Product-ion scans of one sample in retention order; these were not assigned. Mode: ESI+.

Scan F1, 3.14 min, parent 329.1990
128.0692   146, 137.0758   105, 168.0910   83, 169.0942   253, 184.1188   999, 185.1190   108, 209.8810   422, 210.8810   203, 211.8784   138, 228.8920   127

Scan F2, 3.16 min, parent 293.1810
95.0546   599, 110.1045   599, 121.1061   699, 136.1164   999, 137.1001   659, 139.1175   919, 149.1061   659, 183.1075   839, 191.1243   659, 250.0615   719

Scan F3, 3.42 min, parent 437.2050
86.1005   32, 96.0515   31, 166.1300   125, 184.1220   40, 192.0770   29, 232.2123   23, 257.1109   22, 303.1316   42, 428.9347   24, 437.2059   999

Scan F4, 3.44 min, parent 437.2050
152.1190   61, 166.1251   210, 176.1501   58, 184.1203   65, 189.1474   68, 210.0807   89, 218.2067   197, 232.2093   106, 236.1352   66, 437.2048   999

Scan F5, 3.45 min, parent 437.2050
136.0857   81, 163.1327   83, 166.1290   297, 183.1532   180, 184.1165   112, 218.2039   151, 236.1493   81, 236.2107   86, 303.1251   362, 437.2021   999

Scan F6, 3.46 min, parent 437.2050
96.0516   71, 152.1155   127, 161.1316   64, 166.1318   161, 178.1654   129, 184.1180   142, 193.1356   79, 218.9312   187, 303.2623   63, 437.1998   999

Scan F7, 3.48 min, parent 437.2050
108.0864   43, 137.0855   34, 157.0749   45, 166.1003   40, 166.1300   174, 170.0937   39, 208.0258   42, 218.2013   118, 303.1297   109, 437.2040   999

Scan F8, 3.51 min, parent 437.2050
95.0513   36, 110.0644   73, 156.0800   76, 166.0778   43, 166.1268   92, 235.2890   35, 259.0905   50, 274.2223   40, 304.1327   98, 437.2003   999

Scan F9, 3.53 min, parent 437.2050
119.0493   46, 158.0691   62, 163.0821   46, 166.1295   96, 174.1458   72, 265.1367   41, 303.1377   55, 366.1876   43, 377.1864   41, 437.2080   999

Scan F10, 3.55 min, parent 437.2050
91.0627   99, 109.0635   74, 110.0641   90, 144.0809   74, 150.1353   87, 166.1297   209, 207.1029   76, 219.2113   123, 236.2079   97, 437.2053   999

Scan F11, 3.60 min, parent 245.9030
107.0663   140, 124.0945   999, 132.9094   215, 145.0803   59, 148.0883   107, 149.9135   393, 150.9204   64, 167.9190   183, 168.9298   85, 205.0917   162

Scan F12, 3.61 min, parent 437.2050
121.1068   77, 132.0532   67, 133.1019   71, 160.1183   71, 183.1123   98, 204.9891   267, 260.2173   79, 275.9038   75, 325.2185   85, 437.2063   999

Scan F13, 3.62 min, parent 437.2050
98.9851   41, 118.0652   75, 142.0789   122, 223.1132   40, 255.0716   64, 268.2686   60, 278.8764   64, 303.1284   80, 337.1271   81, 437.2093   999

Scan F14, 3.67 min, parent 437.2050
86.0653   13, 86.0979   21, 168.9802   18, 171.1297   16, 218.1909   32, 273.1255   11, 303.1306   124, 304.1262   16, 304.1449   16, 437.2048   999

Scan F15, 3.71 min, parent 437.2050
70.0642   104, 83.0889   59, 86.0655   67, 120.0794   37, 143.0380   37, 144.0834   40, 212.2298   47, 288.1680   40, 303.1331   168, 437.2040   999

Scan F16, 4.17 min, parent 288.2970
88.0822   640, 102.0987   370, 103.0688   471, 105.0677   393, 131.0543   640, 143.0777   999, 154.0714   584, 181.0099   438, 186.0500   382, 246.1371   561

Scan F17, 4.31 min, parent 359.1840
115.0581   223, 118.0696   999, 130.0694   347, 143.0787   185, 144.0867   329, 146.0659   971, 157.0923   673, 172.1167   875, 184.1203   778, 188.0742   236

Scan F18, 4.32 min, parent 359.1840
118.0692   813, 130.0706   276, 143.0774   210, 144.0872   436, 146.0650   908, 157.0930   395, 172.1169   999, 173.1231   155, 184.1181   519, 188.0778   177

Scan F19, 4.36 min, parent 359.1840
115.0592   143, 118.0698   753, 130.0698   236, 143.0772   206, 144.0854   439, 146.0650   990, 156.0860   270, 157.0938   698, 172.1173   999, 184.1181   543

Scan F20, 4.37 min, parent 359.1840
91.0586   148, 118.0699   999, 130.0705   347, 143.0761   145, 144.0852   504, 146.0652   850, 156.0869   185, 157.0946   575, 172.1187   951, 184.1194   405

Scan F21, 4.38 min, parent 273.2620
147.9116   56, 149.9333   153, 151.9241   56, 198.9296   67, 202.0807   50, 212.2462   447, 213.2522   51, 230.2591   999, 231.2538   111, 255.2487   90

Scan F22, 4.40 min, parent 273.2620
71.0877   157, 128.0677   95, 131.9182   54, 132.9149   48, 150.9185   64, 212.2476   438, 213.2453   175, 230.2551   999, 231.2593   249, 255.2541   133

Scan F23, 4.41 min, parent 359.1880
91.0594   120, 118.0703   999, 130.0668   307, 144.0826   392, 144.0944   154, 146.0658   920, 157.0938   778, 172.1175   754, 184.1181   429, 188.0773   195

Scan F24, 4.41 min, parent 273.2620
87.0586   45, 130.9116   100, 147.9153   41, 165.9252   47, 212.2448   390, 230.2560   999, 231.2584   205, 255.2534   179

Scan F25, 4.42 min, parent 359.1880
118.0690   999, 130.0709   420, 142.0712   230, 144.0905   843, 146.0665   966, 157.0931   640, 172.1172   594, 184.1170   318, 211.0897   266, 219.1004   602

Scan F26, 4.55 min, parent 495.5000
94.0694   27, 112.0827   53, 155.8033   29, 161.1928   30, 166.1313   29, 266.2561   115, 267.2663   26, 268.2730   32, 479.1641   51, 495.5006   999

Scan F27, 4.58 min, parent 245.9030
107.0694   93, 118.0671   75, 124.0907   999, 132.9115   305, 148.0839   168, 148.0940   105, 149.9118   153, 150.0960   58, 167.9198   104, 200.1378   81

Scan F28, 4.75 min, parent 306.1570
91.0576   67, 103.0570   67, 156.0851   164, 157.0950   101, 158.1013   53, 207.8885   94, 209.8813   999, 227.8889   254, 250.9055   112

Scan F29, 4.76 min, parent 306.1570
103.0569   52, 156.0859   54, 170.1009   93, 207.8846   109, 209.8813   999, 227.8900   288, 245.9035   85, 248.9072   78, 250.9065   52, 268.9154   99

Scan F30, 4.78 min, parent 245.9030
83.0632   67, 107.0630   131, 117.8786   107, 124.0924   999, 132.9009   142, 149.9014   129, 149.9097   190, 156.9696   58, 167.9263   202, 197.0993   69

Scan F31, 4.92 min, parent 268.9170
67.0514   106, 129.0755   116, 136.0636   138, 153.8618   75, 156.0867   202, 170.1061   999, 171.1075   238, 172.1178   70, 180.9187   306, 184.1186   113

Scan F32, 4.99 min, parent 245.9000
124.0937   999, 130.9121   163, 132.9126   176, 148.0945   128, 149.9085   259, 150.9184   76, 162.9179   57, 167.9256   115, 172.0434   64, 179.9401   108

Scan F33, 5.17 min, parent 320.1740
128.0666   92, 156.0859   292, 157.0919   203, 170.1024   999, 171.1087   722, 172.1164   163, 182.1034   122, 183.1107   82, 184.1181   181, 228.1088   93

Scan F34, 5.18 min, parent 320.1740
91.0585   151, 103.0583   255, 156.0865   313, 157.0945   195, 170.1024   999, 171.1096   789, 172.1176   258, 182.1024   79, 184.1180   197, 228.1091   124

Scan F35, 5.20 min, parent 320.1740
156.0870   271, 157.0932   128, 168.0861   54, 170.1023   999, 171.1089   606, 172.1165   217, 182.1030   80, 184.1186   142, 228.1089   88, 259.1428   51

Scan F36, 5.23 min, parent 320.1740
91.0582   164, 103.0586   218, 156.0872   282, 157.0930   173, 170.1024   999, 171.1099   776, 172.1161   205, 182.1029   79, 183.1107   74, 184.1180   178

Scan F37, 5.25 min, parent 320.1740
91.0581   230, 103.0583   226, 156.0871   217, 157.0936   180, 170.1023   999, 171.1097   842, 172.1164   288, 182.1012   104, 184.1191   219, 228.1087   101

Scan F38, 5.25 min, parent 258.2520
62.0628   89, 71.0893   253, 72.0479   999, 85.1056   83, 187.0941   128, 212.2439   549, 213.2327   94, 217.0931   68, 230.2584   942, 240.2373   240

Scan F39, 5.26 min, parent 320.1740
91.0587   203, 103.0589   285, 156.0870   296, 157.0934   296, 170.1027   999, 171.1098   795, 172.1171   244, 182.1028   110, 184.1178   255, 228.1081   126

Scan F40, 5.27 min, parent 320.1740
91.0581   150, 103.0576   261, 156.0865   233, 157.0935   174, 170.1026   999, 171.1095   964, 172.1141   380, 183.1070   105, 184.1176   243, 228.1048   129

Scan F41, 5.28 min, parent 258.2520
62.0640   119, 71.0883   496, 72.0475   848, 85.1075   218, 212.2461   343, 230.2576   999, 231.2583   158, 240.2435   623, 255.0904   229, 258.2548   119

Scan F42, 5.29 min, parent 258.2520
102.0628   47, 132.9194   60, 180.0192   75, 212.2459   64, 230.2528   999, 240.2367   285, 242.0863   55, 242.1100   70, 243.1167   43

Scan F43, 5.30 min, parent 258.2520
71.0903   387, 72.0498   719, 85.1054   245, 86.0649   89, 146.1002   91, 202.0871   93, 212.2426   466, 213.2446   365, 230.2532   999, 240.2448   665

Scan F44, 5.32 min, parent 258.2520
72.0488   999, 74.0647   66, 86.0685   62, 157.0966   103, 206.0461   52, 212.2435   328, 230.2536   537, 240.2439   259, 241.2390   59, 254.0464   103

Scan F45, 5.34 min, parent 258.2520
57.0723   74, 71.0900   292, 72.0486   894, 73.0487   66, 138.9592   56, 204.1439   74, 212.2435   542, 230.2539   999, 240.2411   598, 241.2473   151

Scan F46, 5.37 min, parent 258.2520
57.0760   123, 71.0915   343, 72.0487   776, 85.1099   162, 198.9328   273, 212.2420   579, 213.2411   153, 230.2569   999, 231.2561   387, 240.2380   437

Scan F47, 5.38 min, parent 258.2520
71.0898   132, 72.0486   864, 77.0452   250, 159.1216   118, 188.1074   132, 212.2469   550, 213.2426   82, 230.2541   999, 240.2405   580, 241.2401   289

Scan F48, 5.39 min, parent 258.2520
57.0761   118, 71.0870   429, 72.0490   999, 72.0923   105, 85.1053   165, 200.9254   165, 212.2406   808, 213.2472   178, 230.2555   720, 240.2417   320

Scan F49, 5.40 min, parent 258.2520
71.0876   199, 72.0492   569, 101.1195   79, 121.0890   61, 140.1158   63, 169.0846   55, 212.2405   645, 230.2549   999, 230.7447   59, 240.2433   270

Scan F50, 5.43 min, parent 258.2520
62.0651   350, 71.0892   315, 72.0467   999, 72.0840   107, 156.9666   127, 188.0230   261, 212.2407   412, 213.2395   158, 230.2578   880, 240.2401   473

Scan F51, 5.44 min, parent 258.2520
71.0914   259, 72.0483   585, 73.0503   110, 85.1067   92, 154.0742   83, 212.2484   227, 213.2475   91, 230.2557   999, 231.2632   334, 240.2372   492

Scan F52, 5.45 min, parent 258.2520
71.0846   78, 72.0481   999, 83.0903   94, 85.1049   150, 138.9660   84, 212.2454   405, 230.2515   832, 231.2609   92, 240.2360   166, 241.2396   84

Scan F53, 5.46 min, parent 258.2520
71.0903   255, 72.0487   999, 72.0884   201, 85.1053   224, 90.0547   111, 138.9556   79, 200.9335   129, 212.2480   650, 230.2568   863, 240.2377   550

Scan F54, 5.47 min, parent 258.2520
71.0908   172, 72.0475   992, 72.0950   280, 85.1064   170, 197.0891   65, 202.9265   91, 212.2433   398, 230.2551   836, 231.2655   72, 240.2425   999

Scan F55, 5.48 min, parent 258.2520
71.0888   65, 71.0982   100, 72.0475   999, 85.1088   174, 86.0606   73, 138.9620   102, 212.2428   248, 230.2523   783, 231.2603   201, 240.2388   237

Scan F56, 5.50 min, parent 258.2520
72.0461   954, 73.0527   131, 86.0656   251, 142.0761   82, 200.9310   127, 212.2423   657, 230.2362   225, 230.2537   999, 240.2330   170, 244.1119   84

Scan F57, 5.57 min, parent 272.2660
86.0633   104, 87.0469   116, 123.0524   45, 132.9037   40, 147.9137   46, 179.1136   63, 212.2463   233, 230.2562   999, 231.2578   99

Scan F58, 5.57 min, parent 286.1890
156.0856   320, 157.0935   211, 170.1024   999, 171.1109   793, 172.1120   147, 184.1191   218, 185.1212   75, 198.1321   101, 240.2412   55, 286.1902   57

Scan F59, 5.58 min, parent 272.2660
87.0487   96, 100.0790   40, 179.1124   60, 212.2430   357, 213.2440   57, 230.2542   999, 231.2583   165

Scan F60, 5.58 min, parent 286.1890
128.0674   40, 156.0862   333, 157.0938   165, 170.1024   999, 171.1101   614, 172.0993   47, 172.1185   146, 184.1170   196, 197.1236   73
